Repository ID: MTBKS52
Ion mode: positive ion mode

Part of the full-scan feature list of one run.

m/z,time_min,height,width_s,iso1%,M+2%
158.965,14.43,1.7e1,13,-,-
503.196,14.43,1.3e1,3,-,-
319.553,14.43,8.1e0,7,-,-
1021.379,14.44,2.8e1,3,-,-
636.616,14.44,8.1e0,4,-,-
270.594,14.44,3.3e1,15,-,-
536.156,14.44,2.7e1,10,-,-
399.283,14.44,1.2e1,5,-,-
554.514,14.44,1.0e1,5,-,-
101.018,14.45,7.1e0,2,-,-
715.143,14.46,1.6e1,4,-,-
526.506,14.47,1.1e1,2,-,-
538.162,14.48,2.4e1,5,-,-
512.187,14.48,1.5e1,7,-,-
521.200,14.48,8.1e0,4,-,-
101.975,14.48,7.1e0,5,-,-
338.050,14.48,5.1e0,4,-,-
540.518,14.49,1.2e1,4,-,-
634.593,14.49,1.1e1,5,-,-
965.465,14.49,4.3e1,8,-,-
502.697,14.49,9.3e0,4,-,-
292.099,14.49,8.1e0,4,-,-
291.603,14.50,2.3e1,10,-,-
101.512,14.50,1.3e1,16,-,-
186.979,14.51,4.1e1,3,-,-
987.459,14.51,2.2e1,4,-,-
269.094,14.51,2.2e1,13,-,-
554.528,14.51,1.4e1,3,-,-
149.029,14.51,1.0e1,4,-,-
271.086,14.52,4.5e1,5,-,-
511.207,14.52,2.7e1,6,-,-
520.457,14.52,2.6e1,3,-,-
313.886,14.52,1.1e1,4,-,-
318.559,14.52,1.0e1,4,-,-
716.159,14.52,8.1e0,7,-,-
271.091,14.53,4.6e1,7,-,-
966.470,14.53,2.5e1,8,-,-
527.189,14.53,1.2e1,4,-,-
186.975,14.54,3.2e1,4,-,-
165.992,14.54,2.1e1,7,-,-
